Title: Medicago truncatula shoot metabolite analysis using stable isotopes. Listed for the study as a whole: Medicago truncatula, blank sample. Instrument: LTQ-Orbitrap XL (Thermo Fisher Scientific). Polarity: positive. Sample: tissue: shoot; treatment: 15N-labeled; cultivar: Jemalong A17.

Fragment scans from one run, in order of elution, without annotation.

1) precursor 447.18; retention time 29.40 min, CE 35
strong (>30%): 389.20 211.99
medium (5-30%): 315.34 359.16 316.07 345.27 403.31
weak (<5%): 287.19 214.08 333.22 415.13 213.07 428.79 271.22

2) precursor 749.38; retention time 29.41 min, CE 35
strong (>30%): 465.32 419.40 421.43 645.19
medium (5-30%): 705.48 437.36 704.37 662.99 717.19 730.62 731.49 483.33 625.35 523.46 703.34 374.55 684.86 447.18 725.70 375.43 501.31 586.47

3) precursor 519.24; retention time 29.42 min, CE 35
strong (>30%): 475.37
medium (5-30%): 476.40
weak (<5%): 433.38 498.48 271.25 501.17

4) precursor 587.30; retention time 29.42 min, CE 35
strong (>30%): 465.18 569.39 421.34 483.35 543.36 568.68
medium (5-30%): 419.39 437.34 339.09 501.33 321.24 231.13 303.28 187.19 482.73 525.18 555.36 447.42 375.22 506.92 425.36 353.30

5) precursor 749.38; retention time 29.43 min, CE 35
strong (>30%): 465.26 419.46 421.51 645.36 731.71
medium (5-30%): 705.40 704.67 483.29 730.92 625.55 703.81 717.29 437.35 663.19 660.63 447.27 569.18 611.41 320.17 567.29 523.44 589.31

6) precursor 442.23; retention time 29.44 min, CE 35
strong (>30%): 368.88 424.48 249.05 351.16 423.87 389.15
medium (5-30%): 276.02 247.16 176.69 231.10 316.76 432.81 350.49 423.08 354.02 410.28 201.20 195.24 379.16 425.26 275.37 406.84

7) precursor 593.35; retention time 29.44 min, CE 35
strong (>30%): 575.13 495.42
medium (5-30%): 549.20 557.20 287.21 513.37 542.60 535.09 289.01 327.52 447.12 550.12
weak (<5%): 577.70 505.01 345.19 297.06 435.38 380.55 507.40 431.39 531.24 561.32

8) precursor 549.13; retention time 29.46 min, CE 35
strong (>30%): 513.14 301.20 343.17
medium (5-30%): 531.20 409.16 367.20 495.17 283.27 530.49 514.13
weak (<5%): 469.03 302.29 529.19 427.08

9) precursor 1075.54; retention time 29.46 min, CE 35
strong (>30%): 1017.41 1059.20 1057.80 1042.69 421.54 547.46 929.26 558.36 1057.18 987.74 989.34 732.36 709.53 789.38 1039.88
medium (5-30%): 897.62 719.12 821.56 1031.87 571.45 871.48 712.96

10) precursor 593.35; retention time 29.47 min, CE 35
strong (>30%): 495.41 575.50 549.31 574.85
medium (5-30%): 561.36 513.38 447.09 309.18 461.35 556.77 507.15 539.58 289.10 287.12 583.99 493.59 311.39 345.36 409.11 496.41
weak (<5%): 459.31 533.30

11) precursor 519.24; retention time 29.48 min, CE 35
strong (>30%): 475.33
weak (<5%): 433.24

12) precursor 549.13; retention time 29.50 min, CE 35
strong (>30%): 513.16 301.14 343.20
medium (5-30%): 409.19 531.28 530.63 367.20 283.25 495.26 514.34
weak (<5%): 302.20 503.34 529.31 512.07

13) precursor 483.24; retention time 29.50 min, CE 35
strong (>30%): 336.83 465.33 318.94 439.39 408.87 426.84 235.14
medium (5-30%): 375.24 464.39 390.70 392.73 301.17 248.99 451.24 397.36 461.20 474.03 357.06 437.07 452.34 217.33 419.23

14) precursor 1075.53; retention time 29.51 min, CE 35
strong (>30%): 955.23 1051.94 745.60 1057.53 1031.40 643.79 736.97 987.59 970.00 1043.56 1032.05 405.34 694.48 761.00 746.59
medium (5-30%): 985.38 403.53 753.50 563.36 375.05 443.68 975.25

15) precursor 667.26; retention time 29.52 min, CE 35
strong (>30%): 635.28 634.16 650.11 649.43
medium (5-30%): 648.69 543.23 480.12 347.22 542.38 623.41 479.02 603.29 315.03 616.78 601.86 481.14 304.19 631.11
weak (<5%): 303.07 541.46 287.17 617.51

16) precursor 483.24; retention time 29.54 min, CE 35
strong (>30%): 336.94 464.91 408.90 426.90 319.04
medium (5-30%): 391.01 392.95 375.01 235.16 249.13 231.09 336.18 216.96 357.17 447.22 373.03 428.99 463.25 301.09 437.27 318.40 446.52

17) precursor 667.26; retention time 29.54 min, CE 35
strong (>30%): 635.20 650.14 649.42 634.26 543.43
medium (5-30%): 480.16 623.44 542.63 479.22 603.40 602.26 346.77 633.57 347.39 481.25 631.27 648.39 617.28 616.58 315.25
weak (<5%): 618.14 459.38

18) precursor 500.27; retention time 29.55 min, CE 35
strong (>30%): 482.64
medium (5-30%): 481.34 491.36 464.57 437.09 468.16 483.89 414.37 477.99 283.17 193.27
weak (<5%): 396.18 355.76 337.16 455.40 453.71 249.04 217.46 234.24 457.38 454.58 426.63

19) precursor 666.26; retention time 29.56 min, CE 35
strong (>30%): 634.29 479.10 633.11 480.23
medium (5-30%): 601.17 649.09 602.27 542.30 648.26 616.22 647.45 558.41 543.40 615.20 510.49 590.27 557.33 511.23 512.39
weak (<5%): 493.12 357.17 629.58

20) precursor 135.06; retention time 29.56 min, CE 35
strong (>30%): 88.97
medium (5-30%): 117.02 88.13
weak (<5%): 107.09

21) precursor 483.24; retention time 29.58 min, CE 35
strong (>30%): 336.93 464.93 426.90 319.03 409.00
medium (5-30%): 235.09 390.95 375.14 249.06 216.98 393.02 231.03 446.98 428.96 437.24 301.03 463.46 372.97 392.33 234.44 446.13
weak (<5%): 357.15

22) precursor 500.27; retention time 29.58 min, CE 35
strong (>30%): 483.09 482.38 481.26 455.34 484.12 249.05 426.41
medium (5-30%): 485.00 425.12 315.25 463.35 367.69 477.74 366.46 231.01 470.26 456.36 414.43 491.45 457.17 408.81 145.09

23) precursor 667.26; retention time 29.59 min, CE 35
strong (>30%): 635.16 650.08 649.33 480.14 542.98
medium (5-30%): 634.27 648.64 603.31 479.07 601.99 623.42 481.31 347.16 617.92 617.07 526.87 589.50 408.16 633.62
weak (<5%): 562.93 513.32 559.22

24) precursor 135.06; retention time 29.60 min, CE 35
strong (>30%): 88.96
medium (5-30%): 116.98
weak (<5%): 107.05 87.93

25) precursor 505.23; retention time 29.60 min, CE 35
strong (>30%): 287.09 373.98 447.24 373.25
medium (5-30%): 417.18 403.36 487.07
weak (<5%): 272.14 461.37 477.00 271.37 329.15

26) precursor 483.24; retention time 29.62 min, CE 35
strong (>30%): 336.99 409.03 235.06 217.07 464.48 426.91 465.16 319.00 248.97 375.04 392.85
medium (5-30%): 447.05 428.96 391.00 437.29 231.06 439.26 301.19 463.35 446.29 390.39 465.99

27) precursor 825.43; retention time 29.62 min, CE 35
strong (>30%): 781.46 807.35 739.26 519.19 767.66 743.92 309.21 789.30 761.75 719.87 455.09 457.40 574.82 787.54 663.21 271.27
medium (5-30%): 541.12 809.05 417.18 779.65 768.61 792.83

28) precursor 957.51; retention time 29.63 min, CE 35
strong (>30%): 913.26 815.01 437.19 939.40 455.10 613.36 911.93 503.56 496.80 921.42
medium (5-30%): 741.40 837.69 794.26 831.32 498.51 913.87 871.39 520.65 925.66 626.02 725.49 471.62

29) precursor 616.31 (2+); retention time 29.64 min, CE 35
strong (>30%): 572.38 598.30 571.45
medium (5-30%): 597.35 534.93 542.89 599.49 584.24 723.43 579.92 590.62 530.50 493.05 447.17 923.11 587.51 424.40
weak (<5%): 367.48 324.80 285.32 726.67 287.32

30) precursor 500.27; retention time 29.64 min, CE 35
strong (>30%): 482.16 483.01 481.30 484.63 468.13 477.63 455.19 491.48 426.86
medium (5-30%): 490.39 438.37 414.39 419.29 437.26 395.11 454.22 465.26 464.33 456.32 269.05 327.37 338.59

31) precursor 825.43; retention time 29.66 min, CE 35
strong (>30%): 807.15 793.30 807.83 789.25 682.71
medium (5-30%): 513.27 781.37 619.76 767.61 641.37 651.18 631.25 727.26 743.39 512.28 765.22 437.37 635.10 760.67 763.38 276.27 429.54

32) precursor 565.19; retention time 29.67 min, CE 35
strong (>30%): 383.16 529.21 341.14 425.30 533.11 547.09 358.95
medium (5-30%): 511.05 520.31 181.14 317.20 528.50 521.38 471.16 207.14 316.40 519.11 498.81 173.15 515.32 493.11
weak (<5%): 195.15

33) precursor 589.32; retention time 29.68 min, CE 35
strong (>30%): 545.31
medium (5-30%): 571.07 529.19 503.31 341.04 485.43 553.11 543.42 526.48 457.97
weak (<5%): 305.28 289.25 507.40 580.75 487.24 557.60 530.59 556.87 544.42 559.21 360.87 579.90

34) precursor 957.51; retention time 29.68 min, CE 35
strong (>30%): 614.34 940.55 895.12 613.27 855.70 798.30 455.19 594.81 812.43 939.88 287.14
medium (5-30%): 950.11 873.24 710.36 691.19 910.79 878.52 805.37 797.47 783.28 914.89 584.08

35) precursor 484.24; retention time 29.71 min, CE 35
strong (>30%): 392.68 375.06 145.11 377.15 231.01
medium (5-30%): 361.10 228.79 152.94 374.41 343.21 273.07 248.94 465.40 356.89 213.11 391.52 466.25 317.16 291.16 439.26 475.17
weak (<5%): 447.40

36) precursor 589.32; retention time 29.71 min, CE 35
strong (>30%): 545.20 571.27
medium (5-30%): 529.29 503.20 283.22 557.34 543.31 507.12 475.57
weak (<5%): 522.21 341.36 408.62 431.19 359.16 580.09 553.44 413.28 483.34 527.28 271.62 547.46 530.27

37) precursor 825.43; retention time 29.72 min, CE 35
strong (>30%): 780.84 789.33 781.57 603.04 807.11 514.39 532.42 792.82 685.39 645.49 531.21 775.28 763.37 707.45 808.49 669.29 715.69
medium (5-30%): 656.39 633.27 493.55 793.45 663.57

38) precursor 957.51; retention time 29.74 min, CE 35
strong (>30%): 940.25 754.36 632.27 914.58 866.13 614.27 941.40 926.32 796.33 626.22 686.47 763.59 912.48
medium (5-30%): 660.47 812.25 781.70 869.61 456.51 866.73 619.37 886.42 577.75

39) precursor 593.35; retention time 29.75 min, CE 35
strong (>30%): 575.26
medium (5-30%): 557.33 549.39 574.45 539.11 561.26
weak (<5%): 507.31 563.59 547.68 327.11 533.34 573.10 447.12 289.12 325.11 503.38 345.01 511.56 565.16 287.03 535.38 576.38

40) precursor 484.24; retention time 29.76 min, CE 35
strong (>30%): 374.92 145.10 392.83 376.98 231.11 392.18
medium (5-30%): 475.24 466.44 213.12 361.10 153.07 228.80 311.01 452.30 344.22 467.39 249.09 209.07 353.21 301.04 275.10 437.39

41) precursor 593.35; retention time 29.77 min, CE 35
strong (>30%): 575.11
medium (5-30%): 574.37 557.19 539.19
weak (<5%): 521.31 309.13 576.26 327.03 291.17 549.29 556.35 273.28

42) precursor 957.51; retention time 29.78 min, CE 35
strong (>30%): 810.82 939.33 811.76 921.37 631.18 839.56 803.00 437.30 908.53 871.79
medium (5-30%): 913.36 922.37 795.76 879.48 713.47 497.10 910.88 639.35 589.31 618.83 656.62 835.32

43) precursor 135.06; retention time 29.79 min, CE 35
strong (>30%): 88.96
medium (5-30%): 116.92 88.16
weak (<5%): 107.00

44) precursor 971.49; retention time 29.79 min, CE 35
strong (>30%): 953.05 777.31 469.30 722.87 927.21 686.48 882.44 665.25 559.00 425.25
medium (5-30%): 705.18 483.50 917.31 937.97 914.06 913.35 909.47 791.77 883.44 709.59 589.30 690.58

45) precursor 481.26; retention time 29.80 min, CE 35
strong (>30%): 425.06 463.28
medium (5-30%): 437.31 421.42 335.05 462.35 423.17 353.10 383.52 379.32 445.08 257.34 407.02 418.39 378.30 409.53 427.06 446.04 321.31 295.15 275.29 249.04

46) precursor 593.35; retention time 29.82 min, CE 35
strong (>30%): 575.06
medium (5-30%): 574.32 557.08 521.34 539.22
weak (<5%): 556.38 291.19 309.05 327.33 273.37

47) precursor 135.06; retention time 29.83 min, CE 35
strong (>30%): 88.95
medium (5-30%): 117.03 88.06
weak (<5%): 107.11

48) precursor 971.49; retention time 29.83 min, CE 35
strong (>30%): 953.72 628.67 825.88 548.34 800.31 954.44 955.58 884.68 747.34 940.20 792.55 587.55
medium (5-30%): 796.33 810.10 543.46 663.33 928.42 842.48 808.14 401.10 897.27 615.24

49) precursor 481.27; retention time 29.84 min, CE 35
strong (>30%): 425.21 463.27 437.22 335.02
medium (5-30%): 406.93 391.32 465.15 353.03 379.34 421.29 415.81 423.46 424.56 349.12 289.36 445.06 377.34 287.28 462.64 456.19 257.20 439.50

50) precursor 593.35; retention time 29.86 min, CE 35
strong (>30%): 575.12
medium (5-30%): 549.34 557.25 561.00 584.40 361.66
weak (<5%): 309.18 521.15 345.16 477.73 327.32 271.32 443.38 539.44 578.80 291.40 289.34 417.42 564.44 199.12 437.94 505.79

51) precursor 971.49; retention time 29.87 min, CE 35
strong (>30%): 765.49 884.41 953.47 647.64 645.06 627.82 954.50 955.57 772.35 822.53 440.40
medium (5-30%): 940.23 663.06 901.62 754.15 451.54 682.76 828.49 936.55 634.28 731.55 842.47

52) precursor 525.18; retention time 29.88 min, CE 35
strong (>30%): 493.24 401.22
medium (5-30%): 492.42 403.15 402.21 481.41 507.35
weak (<5%): 371.32 465.26 400.26 357.10 506.41

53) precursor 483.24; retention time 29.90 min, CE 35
strong (>30%): 465.05 447.06 429.04 390.84
medium (5-30%): 464.23 248.90 466.12 437.20 234.97 231.01 343.25 425.95 408.44 446.32 217.05 463.21 289.17 439.35 342.32 424.29 438.26 423.42

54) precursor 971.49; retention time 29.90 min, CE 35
strong (>30%): 939.23 927.58 953.41 854.16 627.28 796.69 824.63 721.59 954.58 633.64
medium (5-30%): 671.47 895.42 914.64 924.62 746.46 769.29 627.94 832.05 593.37 836.27 891.31 815.26

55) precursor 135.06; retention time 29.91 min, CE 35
strong (>30%): 88.95
medium (5-30%): 116.95 88.15
weak (<5%): 107.03

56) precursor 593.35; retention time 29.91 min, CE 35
strong (>30%): 575.21 549.34
medium (5-30%): 561.20 584.05 556.83 271.21 557.46 345.16 538.85 289.16 505.30 309.28
weak (<5%): 539.56 287.24 491.75 542.42 384.38 299.57 501.80 507.37 261.17 379.25

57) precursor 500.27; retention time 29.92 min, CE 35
strong (>30%): 482.24 483.12 402.51 481.10 426.26 335.16
medium (5-30%): 468.15 434.03 455.40 426.96 465.09 456.43 411.82 419.08 490.90 200.99 408.25 470.27 274.86 491.82 412.91 459.13

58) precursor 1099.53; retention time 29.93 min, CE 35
strong (>30%): 755.20 772.93 597.07 953.08 615.24
medium (5-30%): 760.96 790.78 579.05 453.38 435.39 936.92 772.19 611.24 918.85 952.08 470.98 791.43
weak (<5%): 614.43 1053.70 1079.35 407.36 395.32

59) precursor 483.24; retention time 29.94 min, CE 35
strong (>30%): 343.25 465.35 342.24 439.38 464.66 437.48 234.95 447.14
medium (5-30%): 397.38 217.12 451.27 344.17 455.07 459.52 474.29 406.69 423.10 351.14 438.65 409.34 307.29 441.45

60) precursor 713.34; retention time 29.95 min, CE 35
strong (>30%): 669.48
medium (5-30%): 627.45

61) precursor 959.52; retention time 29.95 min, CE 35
strong (>30%): 940.96 915.63 941.81 797.33 923.31 812.95
medium (5-30%): 912.66 897.66 681.68 847.62 927.11 899.30 431.40 901.48 896.13 689.52 501.15 765.62 942.73 848.34 615.63 600.09

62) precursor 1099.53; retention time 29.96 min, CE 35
strong (>30%): 968.26 863.61 915.53 821.75 1068.44 761.84 1082.38 889.69
medium (5-30%): 405.20 792.36 888.16 1046.80 843.68 684.53 832.39 727.95 666.31 492.38 823.49 689.51 357.07 509.13

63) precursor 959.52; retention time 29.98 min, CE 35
strong (>30%): 813.14 633.07 615.24 457.27 439.29
medium (5-30%): 650.96 812.45 621.08 632.46 797.20 597.27 421.37 778.61 941.12 811.20 779.32 794.52 796.50
weak (<5%): 579.39 940.38 620.34 782.81
